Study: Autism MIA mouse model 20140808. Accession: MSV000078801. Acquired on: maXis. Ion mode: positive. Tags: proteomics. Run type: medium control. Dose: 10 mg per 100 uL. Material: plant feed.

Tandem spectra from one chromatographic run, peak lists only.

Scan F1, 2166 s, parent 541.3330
541.335: 1.000
538.297: 0.455
374.285: 0.374
104.104: 0.283
154.086: 0.273
365.278: 0.273
146.983: 0.257
371.217: 0.246
219.136: 0.241
455.389: 0.241
491.453: 0.241
479.224: 0.235
435.327: 0.230
496.266: 0.230
100.049: 0.225
365.206: 0.225
519.904: 0.225
539.311: 0.219
394.403: 0.214
521.361: 0.214
525.351: 0.214
177.984: 0.203

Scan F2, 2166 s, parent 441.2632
439.298: 1.000
439.341: 0.835
191.177: 0.810
422.316: 0.658
306.896: 0.607
325.259: 0.607
183.112: 0.583
381.247: 0.583
401.302: 0.583
293.232: 0.557
408.281: 0.544
438.786: 0.544
379.172: 0.532
398.295: 0.532
210.092: 0.519
441.261: 0.519
411.373: 0.506
244.214: 0.494
107.092: 0.481
149.132: 0.468
263.048: 0.456
302.700: 0.456

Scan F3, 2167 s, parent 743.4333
743.429: 1.000
184.074: 0.436
739.501: 0.385
653.291: 0.324
578.908: 0.318
680.237: 0.307
186.079: 0.296
243.155: 0.291
138.056: 0.285
312.200: 0.279
680.408: 0.274
740.511: 0.274
253.178: 0.268
688.374: 0.268
740.897: 0.268
340.220: 0.262
305.152: 0.257
373.124: 0.257
695.075: 0.257
740.458: 0.257
184.092: 0.246
189.144: 0.246

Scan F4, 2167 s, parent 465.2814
465.282: 1.000
121.100: 0.141
463.273: 0.116
463.306: 0.092
230.123: 0.078
427.260: 0.072
150.974: 0.071
209.081: 0.071
363.915: 0.071
220.085: 0.066
307.233: 0.066
350.168: 0.066
97.026: 0.061
235.103: 0.061
377.219: 0.060
149.088: 0.059
182.070: 0.059
209.142: 0.059
334.998: 0.059
385.835: 0.059
401.222: 0.056
137.988: 0.055

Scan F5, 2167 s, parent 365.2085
365.212: 1.000
349.312: 0.155
207.179: 0.149
320.228: 0.149
279.242: 0.144
222.903: 0.133
131.084: 0.122
348.172: 0.114
360.659: 0.111
245.222: 0.109
302.873: 0.109
363.252: 0.109
61.900: 0.106
183.115: 0.106
268.919: 0.103
164.084: 0.101
363.194: 0.101
181.115: 0.095
171.071: 0.092
322.860: 0.087
281.109: 0.084
158.116: 0.082

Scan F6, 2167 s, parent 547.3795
307.266: 1.000
270.281: 0.841
385.250: 0.773
547.379: 0.693
249.102: 0.671
115.960: 0.659
139.079: 0.659
387.145: 0.659
172.905: 0.636
544.387: 0.625
387.184: 0.603
166.075: 0.591
223.173: 0.591
137.099: 0.568
510.415: 0.568
536.995: 0.568
184.075: 0.557
397.300: 0.523
152.056: 0.511
379.215: 0.511
419.289: 0.511
383.230: 0.489

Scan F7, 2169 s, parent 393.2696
393.273: 1.000
184.071: 0.314
376.250: 0.211
239.241: 0.207
391.290: 0.199
391.252: 0.195
230.077: 0.192
125.003: 0.188
390.782: 0.188
350.268: 0.180
347.304: 0.176
149.020: 0.172
169.100: 0.172
187.139: 0.169
291.127: 0.169
94.065: 0.165
155.043: 0.165
166.965: 0.165
176.982: 0.165
279.175: 0.165
379.312: 0.165
303.209: 0.161

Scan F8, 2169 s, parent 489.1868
489.185: 1.000
325.213: 0.816
166.095: 0.408
353.200: 0.367
399.877: 0.347
487.270: 0.340
487.305: 0.333
149.020: 0.326
262.213: 0.313
109.073: 0.306
116.990: 0.299
361.313: 0.299
393.243: 0.299
400.838: 0.292
423.220: 0.292
199.148: 0.279
418.237: 0.279
433.308: 0.279
160.073: 0.272
169.105: 0.259
360.852: 0.259
220.173: 0.252

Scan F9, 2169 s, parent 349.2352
349.234: 1.000
339.751: 0.252
274.997: 0.225
131.091: 0.206
332.310: 0.206
306.240: 0.193
121.103: 0.188
221.184: 0.188
107.855: 0.183
259.201: 0.183
222.864: 0.179
327.192: 0.174
332.237: 0.170
194.081: 0.156
347.245: 0.156
145.101: 0.151
211.122: 0.151
347.282: 0.151
175.106: 0.147
233.159: 0.138
333.195: 0.138
220.988: 0.060

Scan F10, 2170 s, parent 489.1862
489.188: 1.000
325.218: 0.179
95.057: 0.130
435.908: 0.126
487.282: 0.126
470.189: 0.123
185.090: 0.116
373.254: 0.114
266.173: 0.111
184.074: 0.109
281.149: 0.109
350.197: 0.109
280.133: 0.106
472.287: 0.106
112.086: 0.104
137.059: 0.104
369.200: 0.104
221.104: 0.101
453.396: 0.101
439.316: 0.099
237.130: 0.097
226.115: 0.094

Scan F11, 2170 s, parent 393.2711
393.270: 1.000
187.101: 0.120
263.132: 0.111
245.229: 0.109
149.047: 0.104
232.157: 0.100
390.774: 0.100
207.096: 0.098
379.215: 0.098
371.167: 0.096
389.187: 0.096
244.127: 0.094
266.277: 0.094
215.134: 0.089
391.202: 0.087
344.175: 0.080
104.114: 0.078
243.102: 0.076
266.060: 0.076
324.033: 0.074
136.946: 0.072
264.097: 0.072

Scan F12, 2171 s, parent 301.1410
301.143: 1.000
117.072: 0.165
299.210: 0.155
181.156: 0.147
125.094: 0.131
201.120: 0.131
171.131: 0.126
179.146: 0.126
146.063: 0.124
212.235: 0.124
73.029: 0.121
282.244: 0.121
245.086: 0.116
145.108: 0.113
167.140: 0.108
196.184: 0.108
258.184: 0.108
244.261: 0.106
160.116: 0.103
212.918: 0.101
131.082: 0.095
299.267: 0.095

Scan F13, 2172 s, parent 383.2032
383.204: 1.000
337.745: 0.337
381.248: 0.308
154.069: 0.285
328.146: 0.285
185.093: 0.279
186.050: 0.279
146.980: 0.273
340.356: 0.256
381.187: 0.256
252.233: 0.221
298.113: 0.221
209.887: 0.209
305.892: 0.209
381.356: 0.209
175.146: 0.203
368.245: 0.203
313.220: 0.198
202.123: 0.192
321.183: 0.192
341.197: 0.192
376.223: 0.186

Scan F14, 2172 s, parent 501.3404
501.344: 1.000
460.791: 0.444
171.970: 0.404
184.072: 0.404
216.927: 0.384
102.126: 0.338
157.103: 0.331
167.050: 0.311
173.135: 0.298
317.210: 0.285
355.199: 0.278
374.197: 0.278
499.363: 0.271
391.281: 0.265
313.223: 0.258
481.286: 0.258
485.260: 0.258
498.862: 0.258
339.267: 0.252
340.298: 0.252
461.252: 0.252
185.077: 0.245

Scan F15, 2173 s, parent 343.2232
343.224: 1.000
301.144: 0.315
308.234: 0.243
285.182: 0.225
129.043: 0.216
341.202: 0.216
128.059: 0.212
184.072: 0.212
241.159: 0.212
207.021: 0.207
219.177: 0.198
240.229: 0.198
199.106: 0.194
303.154: 0.185
305.256: 0.180
277.214: 0.176
119.013: 0.171
188.155: 0.171
341.289: 0.167
341.357: 0.167
186.099: 0.162
225.177: 0.158

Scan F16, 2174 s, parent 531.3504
531.346: 1.000
248.127: 0.262
166.098: 0.258
326.225: 0.253
339.201: 0.240
172.103: 0.227
218.152: 0.227
197.062: 0.213
178.215: 0.209
484.861: 0.209
489.286: 0.200
521.457: 0.200
285.128: 0.196
325.218: 0.196
445.407: 0.196
413.356: 0.191
465.285: 0.191
528.410: 0.191
451.835: 0.187
495.363: 0.182
309.136: 0.178
342.123: 0.178

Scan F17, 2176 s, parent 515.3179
515.316: 1.000
145.053: 0.343
269.248: 0.343
243.245: 0.331
490.835: 0.320
163.109: 0.308
352.218: 0.308
375.243: 0.302
223.069: 0.291
331.208: 0.291
222.905: 0.285
184.078: 0.279
223.901: 0.267
444.249: 0.267
277.227: 0.262
392.107: 0.256
444.156: 0.256
355.210: 0.250
480.365: 0.250
154.063: 0.244
498.342: 0.244
513.304: 0.244

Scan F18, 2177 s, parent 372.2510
133.060: 1.000
354.259: 0.978
239.230: 0.941
370.246: 0.868
355.265: 0.853
372.251: 0.794
151.030: 0.456
258.711: 0.419
184.072: 0.397
317.221: 0.390
206.978: 0.375
335.234: 0.360
289.172: 0.338
320.997: 0.338
98.024: 0.331
311.294: 0.309
348.862: 0.309
218.042: 0.294
152.994: 0.287
294.237: 0.287
356.275: 0.287
216.959: 0.279

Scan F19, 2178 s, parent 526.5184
184.073: 1.000
524.371: 0.977
526.519: 0.673
283.264: 0.345
104.106: 0.323
185.077: 0.314
121.100: 0.295
524.445: 0.291
271.281: 0.264
177.115: 0.245
387.157: 0.236
167.982: 0.232
413.105: 0.227
270.279: 0.223
489.712: 0.223
494.225: 0.223
125.003: 0.218
284.267: 0.218
442.289: 0.218
389.230: 0.214
497.254: 0.205
506.312: 0.205

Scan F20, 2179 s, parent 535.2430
532.356: 1.000
535.238: 0.594
343.184: 0.451
97.077: 0.406
104.108: 0.398
533.557: 0.368
222.906: 0.338
418.207: 0.338
298.308: 0.331
164.102: 0.323
224.995: 0.323
159.078: 0.316
445.406: 0.316
488.485: 0.316
269.987: 0.308
479.341: 0.301
491.193: 0.301
473.429: 0.286
137.064: 0.278
287.167: 0.278
301.131: 0.278
389.195: 0.278

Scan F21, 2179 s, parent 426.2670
426.265: 1.000
176.150: 0.381
133.047: 0.305
109.104: 0.296
93.090: 0.288
424.289: 0.248
254.198: 0.230
209.145: 0.217
239.063: 0.217
188.044: 0.208
216.143: 0.208
361.285: 0.208
367.259: 0.208
99.041: 0.203
134.064: 0.203
224.137: 0.203
359.253: 0.203
129.067: 0.199
329.220: 0.199
326.333: 0.195
362.255: 0.195
379.862: 0.190

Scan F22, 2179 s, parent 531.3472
531.349: 1.000
529.355: 0.248
445.401: 0.211
110.072: 0.199
384.192: 0.195
465.279: 0.195
351.237: 0.188
323.232: 0.184
485.378: 0.180
137.060: 0.173
202.140: 0.173
396.175: 0.173
420.814: 0.165
453.075: 0.162
515.341: 0.162
380.176: 0.158
340.239: 0.154
529.302: 0.154
339.289: 0.150
455.202: 0.150
395.269: 0.143
434.278: 0.143

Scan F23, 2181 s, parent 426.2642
426.262: 1.000
423.317: 0.286
424.308: 0.182
342.836: 0.175
346.215: 0.175
245.188: 0.171
362.261: 0.171
269.170: 0.168
341.211: 0.168
325.331: 0.157
360.836: 0.154
389.261: 0.154
153.110: 0.150
173.098: 0.150
193.120: 0.143
104.106: 0.136
167.050: 0.136
175.085: 0.136
188.027: 0.136
250.149: 0.136
268.984: 0.136
299.195: 0.136

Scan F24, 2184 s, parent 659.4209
659.423: 1.000
367.229: 0.845
341.206: 0.829
365.201: 0.630
319.226: 0.464
320.231: 0.458
343.180: 0.381
342.213: 0.348
249.102: 0.326
657.503: 0.315
184.072: 0.309
589.513: 0.304
657.422: 0.287
160.113: 0.282
178.143: 0.276
281.206: 0.276
320.164: 0.276
440.200: 0.254
656.453: 0.254
266.985: 0.249
643.436: 0.249
522.147: 0.238

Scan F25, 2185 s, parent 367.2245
367.225: 1.000
365.265: 0.184
306.668: 0.102
182.822: 0.098
349.160: 0.096
109.104: 0.092
235.009: 0.092
105.070: 0.090
365.142: 0.090
365.342: 0.090
107.083: 0.086
365.210: 0.079
277.221: 0.077
349.357: 0.077
329.906: 0.073
324.323: 0.071
109.062: 0.069
240.073: 0.065
240.214: 0.065
347.245: 0.065
171.819: 0.061
113.059: 0.060

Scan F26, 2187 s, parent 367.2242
367.223: 1.000
365.266: 0.727
365.138: 0.172
161.134: 0.134
357.440: 0.134
187.880: 0.129
302.111: 0.124
252.289: 0.116
246.129: 0.114
175.093: 0.104
365.207: 0.099
343.187: 0.096
365.217: 0.096
293.218: 0.094
319.272: 0.091
277.211: 0.089
248.080: 0.076
281.136: 0.076
360.931: 0.073
343.239: 0.066
351.901: 0.056
358.893: 0.053

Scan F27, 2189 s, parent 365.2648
365.266: 1.000
363.248: 0.137
290.080: 0.069
349.353: 0.069
267.031: 0.064
301.218: 0.064
279.231: 0.060
141.989: 0.054
169.159: 0.054
245.216: 0.054
161.069: 0.050
291.155: 0.049
178.149: 0.047
275.205: 0.046
363.346: 0.046
158.099: 0.044
323.111: 0.044
362.274: 0.043
88.875: 0.042
131.120: 0.042
82.985: 0.040
105.954: 0.039

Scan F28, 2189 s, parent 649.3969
319.222: 1.000
353.161: 0.917
351.160: 0.775
174.992: 0.568
357.182: 0.562
369.174: 0.533
647.426: 0.533
355.156: 0.521
358.188: 0.521
172.995: 0.497
320.226: 0.497
271.063: 0.473
647.513: 0.432
646.495: 0.420
559.398: 0.373
504.828: 0.349
321.222: 0.343
352.285: 0.343
272.076: 0.337
284.273: 0.331
646.433: 0.325
177.054: 0.320

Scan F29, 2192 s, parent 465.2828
463.302: 1.000
465.280: 0.709
449.276: 0.287
162.065: 0.238
353.202: 0.215
218.156: 0.207
191.105: 0.199
262.010: 0.199
370.313: 0.199
186.090: 0.180
234.235: 0.176
412.423: 0.176
377.199: 0.172
158.875: 0.169
337.168: 0.169
396.230: 0.169
188.109: 0.161
156.077: 0.157
202.117: 0.157
334.256: 0.157
138.061: 0.153
221.089: 0.153

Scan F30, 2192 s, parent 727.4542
727.459: 1.000
685.434: 0.871
341.204: 0.549
686.442: 0.399
659.431: 0.195
342.213: 0.181
687.442: 0.141
469.326: 0.136
187.115: 0.129
180.100: 0.127
491.290: 0.120
315.201: 0.118
109.100: 0.116
357.177: 0.116
365.270: 0.116
455.313: 0.116
688.495: 0.116
276.109: 0.113
175.135: 0.111
233.119: 0.111
257.114: 0.111
433.275: 0.111

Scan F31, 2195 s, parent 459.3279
459.328: 1.000
215.144: 0.101
97.030: 0.098
383.164: 0.098
203.139: 0.096
441.299: 0.096
457.349: 0.090
175.119: 0.088
319.218: 0.083
184.123: 0.081
203.097: 0.081
457.319: 0.081
231.083: 0.079
279.235: 0.079
426.208: 0.079
133.849: 0.077
294.357: 0.077
105.070: 0.076
298.816: 0.076
351.043: 0.076
341.237: 0.074
389.293: 0.074

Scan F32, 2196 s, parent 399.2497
399.251: 1.000
397.276: 0.106
262.829: 0.095
143.822: 0.087
219.162: 0.084
264.237: 0.082
220.014: 0.081
299.673: 0.078
341.197: 0.076
140.144: 0.074
149.137: 0.074
147.045: 0.073
103.870: 0.070
184.070: 0.070
380.987: 0.070
109.075: 0.068
152.117: 0.067
299.092: 0.065
354.368: 0.065
204.096: 0.062
126.060: 0.060
261.226: 0.060

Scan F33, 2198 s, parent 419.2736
319.225: 1.000
419.274: 0.481
320.228: 0.246
416.306: 0.141
417.255: 0.136
417.294: 0.122
153.001: 0.110
182.075: 0.110
257.101: 0.108
310.113: 0.104
335.148: 0.098
102.090: 0.096
122.094: 0.096
184.080: 0.092
301.211: 0.088
188.104: 0.086
205.094: 0.083
307.174: 0.081
133.102: 0.079
349.238: 0.079
350.146: 0.079
417.325: 0.079

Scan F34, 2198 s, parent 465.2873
465.290: 1.000
463.301: 0.517
219.160: 0.284
463.346: 0.197
447.260: 0.156
415.237: 0.142
218.154: 0.126
136.130: 0.123
376.188: 0.123
157.105: 0.121
375.209: 0.121
105.074: 0.118
127.037: 0.118
285.797: 0.109
364.165: 0.109
171.098: 0.104
187.082: 0.104
258.187: 0.104
335.195: 0.104
399.244: 0.104
200.790: 0.102
173.078: 0.100

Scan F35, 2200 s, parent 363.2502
363.249: 1.000
361.248: 0.482
280.208: 0.216
359.836: 0.206
293.167: 0.168
293.852: 0.156
361.209: 0.156
180.076: 0.149
361.172: 0.149
252.128: 0.133
292.225: 0.133
224.027: 0.130
320.236: 0.130
221.788: 0.124
169.087: 0.117
207.119: 0.117
113.097: 0.114
149.027: 0.114
102.950: 0.111
361.094: 0.111
254.217: 0.105
289.142: 0.102

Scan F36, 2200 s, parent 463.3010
463.301: 1.000
461.308: 0.234
460.273: 0.231
335.191: 0.205
137.055: 0.189
188.093: 0.183
199.097: 0.167
203.114: 0.163
362.982: 0.163
373.197: 0.163
359.297: 0.160
135.125: 0.157
86.887: 0.151
216.140: 0.147
353.208: 0.147
174.113: 0.144
337.252: 0.141
389.328: 0.141
461.433: 0.141
291.202: 0.135
85.074: 0.131
216.070: 0.128

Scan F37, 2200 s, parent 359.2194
359.220: 1.000
288.193: 0.541
279.235: 0.500
147.113: 0.490
199.064: 0.469
353.421: 0.469
337.215: 0.459
356.265: 0.459
217.109: 0.428
247.983: 0.428
265.249: 0.428
107.086: 0.418
122.981: 0.418
131.086: 0.418
191.028: 0.418
155.105: 0.408
179.143: 0.398
243.028: 0.398
319.218: 0.398
346.230: 0.398
246.142: 0.388
357.240: 0.388

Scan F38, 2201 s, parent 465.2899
463.302: 1.000
465.295: 0.471
449.283: 0.238
399.250: 0.224
231.146: 0.216
215.118: 0.188
202.122: 0.177
133.100: 0.174
367.223: 0.168
433.241: 0.160
381.208: 0.154
112.053: 0.151
270.333: 0.140
390.345: 0.140
417.288: 0.140
188.106: 0.137
317.246: 0.132
377.188: 0.132
137.055: 0.129
447.302: 0.129
161.122: 0.126
176.089: 0.126

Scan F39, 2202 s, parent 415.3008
415.301: 1.000
319.227: 0.610
293.137: 0.280
263.242: 0.228
413.272: 0.162
163.150: 0.139
203.070: 0.128
289.149: 0.126
349.192: 0.123
189.906: 0.120
319.307: 0.118
413.382: 0.118
221.086: 0.115
272.831: 0.115
201.160: 0.113
397.294: 0.113
240.242: 0.110
282.879: 0.110
287.184: 0.110
215.109: 0.107
255.207: 0.107
305.020: 0.107

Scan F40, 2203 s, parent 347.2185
345.238: 1.000
347.221: 0.615
327.235: 0.346
345.279: 0.308
131.097: 0.273
127.149: 0.269
142.072: 0.256
161.134: 0.235
177.093: 0.235
146.104: 0.214
215.180: 0.214
222.128: 0.209
131.083: 0.205
188.098: 0.205
105.070: 0.201
183.124: 0.201
277.177: 0.201
173.127: 0.197
201.126: 0.197
109.064: 0.192
91.053: 0.188
95.090: 0.188

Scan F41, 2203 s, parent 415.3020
415.303: 1.000
319.225: 0.603
413.268: 0.262
320.226: 0.218
263.238: 0.163
413.371: 0.149
293.139: 0.128
205.188: 0.123
357.211: 0.123
150.180: 0.116
120.067: 0.113
125.003: 0.113
296.127: 0.113
397.300: 0.113
349.185: 0.111
239.229: 0.109
352.344: 0.104
175.109: 0.099
187.147: 0.092
305.356: 0.092
160.106: 0.090
255.083: 0.090

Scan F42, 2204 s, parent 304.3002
304.302: 1.000
302.212: 0.143
206.901: 0.106
91.055: 0.101
245.060: 0.097
302.157: 0.094
135.044: 0.092
153.006: 0.085
176.107: 0.085
107.085: 0.081
252.036: 0.078
281.906: 0.076
218.156: 0.071
167.029: 0.069
212.232: 0.065
213.237: 0.062
272.121: 0.062
302.129: 0.039
263.135: 0.037
257.082: 0.023

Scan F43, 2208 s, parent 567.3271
567.328: 1.000
565.376: 0.278
564.533: 0.270
402.785: 0.250
188.069: 0.238
203.108: 0.230
564.599: 0.226
361.318: 0.218
447.070: 0.218
447.221: 0.214
275.128: 0.198
146.118: 0.194
341.218: 0.185
205.101: 0.181
228.237: 0.181
538.871: 0.181
157.127: 0.177
273.106: 0.177
392.241: 0.177
460.812: 0.177
153.124: 0.173
175.106: 0.173

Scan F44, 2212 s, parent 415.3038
415.303: 1.000
413.263: 0.607
319.224: 0.326
257.117: 0.260
295.019: 0.230
153.006: 0.226
371.213: 0.222
111.040: 0.213
184.112: 0.209
334.154: 0.205
413.379: 0.197
401.103: 0.193
362.248: 0.176
396.250: 0.176
225.132: 0.167
257.293: 0.167
177.120: 0.159
204.138: 0.159
272.197: 0.159
372.225: 0.159
191.141: 0.155
252.248: 0.155

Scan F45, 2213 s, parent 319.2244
319.225: 1.000
140.108: 0.045
317.202: 0.042
303.230: 0.036
316.796: 0.036
316.686: 0.033
256.311: 0.033
317.132: 0.031
290.795: 0.027
175.106: 0.025
276.344: 0.019
314.241: 0.018
276.734: 0.017
274.802: 0.015
305.110: 0.015
276.301: 0.014

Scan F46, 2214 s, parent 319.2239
319.225: 1.000
317.206: 0.077
289.314: 0.061
137.095: 0.059
273.202: 0.055
139.133: 0.053
227.148: 0.049
93.949: 0.048
317.114: 0.048
97.069: 0.045
299.191: 0.043
185.058: 0.042
274.752: 0.041
290.029: 0.041
217.135: 0.038
317.178: 0.038
129.054: 0.036
305.151: 0.036
187.986: 0.035
124.075: 0.033
317.141: 0.029
315.791: 0.027

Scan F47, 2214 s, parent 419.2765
419.277: 1.000
319.226: 0.227
294.138: 0.223
417.305: 0.144
417.186: 0.109
362.250: 0.105
163.013: 0.098
190.092: 0.097
387.720: 0.093
385.296: 0.088
142.057: 0.086
322.256: 0.086
139.008: 0.084
187.076: 0.083
403.244: 0.081
417.229: 0.081
358.155: 0.079
151.076: 0.077
177.003: 0.076
301.014: 0.076
320.243: 0.076
417.266: 0.076

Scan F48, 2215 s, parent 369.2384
367.224: 1.000
369.236: 0.761
296.131: 0.492
174.091: 0.431
283.113: 0.371
282.108: 0.330
266.108: 0.325
297.130: 0.300
242.153: 0.284
200.075: 0.279
366.267: 0.279
246.229: 0.274
167.083: 0.269
216.116: 0.259
256.132: 0.259
159.102: 0.249
150.005: 0.244
253.121: 0.244
199.063: 0.239
295.156: 0.239
326.228: 0.239
331.227: 0.228

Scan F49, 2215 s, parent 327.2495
327.252: 1.000
117.068: 0.390
157.105: 0.294
105.074: 0.262
283.223: 0.262
131.088: 0.257
147.115: 0.257
107.050: 0.251
155.144: 0.246
300.838: 0.235
192.990: 0.230
285.282: 0.219
225.165: 0.214
296.938: 0.214
145.105: 0.208
210.998: 0.198
224.107: 0.198
220.061: 0.193
160.123: 0.187
311.167: 0.187
325.170: 0.187
231.140: 0.171

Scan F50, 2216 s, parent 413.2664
173.132: 1.000
353.278: 1.000
389.744: 0.961
255.201: 0.921
410.292: 0.921
176.115: 0.882
364.191: 0.882
368.223: 0.863
181.158: 0.824
370.362: 0.824
397.327: 0.824
381.134: 0.804
399.284: 0.804
179.193: 0.784
266.254: 0.784
411.198: 0.784
376.095: 0.764
126.979: 0.745
157.058: 0.706
305.200: 0.706
201.027: 0.686
319.314: 0.686

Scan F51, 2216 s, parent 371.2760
371.278: 1.000
369.233: 0.544
332.251: 0.218
297.135: 0.190
368.420: 0.184
243.170: 0.178
360.795: 0.154
178.813: 0.133
189.796: 0.133
283.126: 0.133
149.093: 0.130
185.077: 0.130
216.137: 0.130
331.215: 0.130
354.211: 0.130
296.131: 0.127
121.098: 0.121
168.219: 0.121
245.172: 0.121
254.115: 0.121
350.257: 0.118
109.079: 0.112

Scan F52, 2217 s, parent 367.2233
367.225: 1.000
352.229: 0.303
296.125: 0.257
365.264: 0.229
77.940: 0.221
228.141: 0.218
313.244: 0.207
179.105: 0.196
125.097: 0.186
238.134: 0.182
297.144: 0.182
137.034: 0.168
295.781: 0.164
350.212: 0.164
364.271: 0.164
303.171: 0.161
363.812: 0.161
173.088: 0.157
200.108: 0.157
311.304: 0.157
352.184: 0.157
164.007: 0.154

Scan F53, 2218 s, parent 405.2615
405.260: 1.000
184.071: 0.606
403.273: 0.393
157.102: 0.380
158.998: 0.380
157.120: 0.373
217.132: 0.367
264.271: 0.367
106.012: 0.360
283.150: 0.320
240.236: 0.313
355.173: 0.313
297.090: 0.307
46.912: 0.300
385.301: 0.300
67.970: 0.287
362.925: 0.287
403.324: 0.287
96.045: 0.280
253.140: 0.280
391.159: 0.280
131.086: 0.273

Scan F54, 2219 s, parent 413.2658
413.266: 1.000
411.281: 0.384
250.164: 0.333
227.853: 0.321
411.273: 0.314
202.134: 0.296
205.145: 0.296
266.063: 0.283
345.252: 0.283
123.045: 0.277
411.258: 0.277
411.211: 0.271
220.011: 0.251
249.809: 0.251
119.978: 0.239
368.863: 0.239
150.073: 0.233
317.189: 0.226
354.828: 0.226
411.474: 0.226
395.174: 0.214
263.245: 0.208

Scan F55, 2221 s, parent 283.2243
283.223: 1.000
119.088: 0.397
248.243: 0.356
265.250: 0.279
111.080: 0.275
125.099: 0.262
157.127: 0.234
281.193: 0.229
149.134: 0.225
156.087: 0.209
263.277: 0.209
181.158: 0.205
95.082: 0.197
177.160: 0.197
189.158: 0.197
208.073: 0.197
249.240: 0.197
244.176: 0.193
247.241: 0.188
111.116: 0.180
175.145: 0.180
185.185: 0.176

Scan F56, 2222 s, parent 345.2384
345.239: 1.000
64.885: 0.201
131.086: 0.171
169.102: 0.164
143.085: 0.158
172.124: 0.151
343.225: 0.151
133.096: 0.148
343.274: 0.145
266.251: 0.141
263.164: 0.135
343.142: 0.128
161.134: 0.125
285.224: 0.125
183.069: 0.122
191.182: 0.122
132.094: 0.118
197.129: 0.118
327.245: 0.118
171.118: 0.115
282.317: 0.112
330.076: 0.112

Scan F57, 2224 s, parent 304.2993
304.301: 1.000
245.076: 0.221
302.223: 0.217
298.858: 0.198
193.170: 0.190
137.006: 0.186
172.079: 0.186
263.193: 0.171
141.898: 0.163
193.087: 0.163
288.135: 0.163
121.013: 0.159
213.237: 0.159
129.108: 0.155
234.004: 0.155
277.085: 0.151
212.240: 0.143
219.858: 0.140
158.980: 0.136
153.009: 0.128
242.161: 0.105
252.097: 0.089

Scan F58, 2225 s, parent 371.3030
369.240: 1.000
371.304: 0.716
109.075: 0.428
353.294: 0.284
305.211: 0.198
229.821: 0.185
287.140: 0.185
176.153: 0.181
338.257: 0.181
369.158: 0.181
348.042: 0.177
95.083: 0.173
175.096: 0.173
250.108: 0.173
214.130: 0.169
327.084: 0.169
369.309: 0.169
161.099: 0.165
167.024: 0.165
368.417: 0.165
177.083: 0.161
239.251: 0.152

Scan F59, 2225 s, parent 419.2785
419.279: 1.000
293.137: 0.084
171.059: 0.065
203.075: 0.060
333.170: 0.059
239.232: 0.053
385.290: 0.051
223.093: 0.044
155.041: 0.042
187.068: 0.039
147.064: 0.037
199.094: 0.037
155.067: 0.036
235.094: 0.031
138.019: 0.029
343.217: 0.029
294.104: 0.027
129.074: 0.027
138.114: 0.026
201.106: 0.026
350.060: 0.026
236.099: 0.026

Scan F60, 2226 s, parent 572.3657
572.370: 1.000
513.296: 0.389
569.302: 0.385
570.321: 0.338
146.980: 0.333
569.352: 0.226
177.128: 0.222
553.907: 0.222
515.443: 0.218
567.802: 0.209
161.096: 0.192
377.037: 0.192
569.369: 0.192
467.975: 0.184
560.329: 0.184
202.126: 0.179
569.434: 0.179
266.988: 0.175
467.377: 0.175
172.121: 0.167
257.245: 0.167
367.316: 0.167

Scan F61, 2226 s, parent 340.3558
340.358: 1.000
338.345: 0.525
338.213: 0.511
324.381: 0.409
338.276: 0.380
303.240: 0.350
155.087: 0.336
151.147: 0.328
330.149: 0.328
320.231: 0.314
338.187: 0.270
166.021: 0.255
216.137: 0.255
279.231: 0.255
323.200: 0.241
166.046: 0.234
183.977: 0.226
264.204: 0.197
337.226: 0.182
237.185: 0.161
263.125: 0.161
176.010: 0.073

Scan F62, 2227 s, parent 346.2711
346.271: 1.000
311.227: 0.047
198.786: 0.041
129.067: 0.040
186.139: 0.040
239.155: 0.038
183.072: 0.037
281.229: 0.037
165.071: 0.036
225.222: 0.035
329.257: 0.035
318.050: 0.035
122.092: 0.034
234.150: 0.034
133.093: 0.033
194.117: 0.032
273.265: 0.032
279.298: 0.032
297.169: 0.032
193.118: 0.032
327.228: 0.032
141.075: 0.031

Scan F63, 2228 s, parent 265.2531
208.133: 1.000
207.145: 0.786
265.249: 0.771
135.062: 0.671
220.138: 0.671
199.114: 0.657
260.169: 0.657
165.079: 0.614
157.155: 0.600
206.095: 0.600
91.050: 0.586
111.076: 0.586
195.068: 0.586
149.129: 0.557
210.095: 0.557
223.155: 0.557
238.120: 0.543
189.109: 0.485
221.133: 0.485
245.051: 0.457
144.844: 0.443
196.095: 0.428
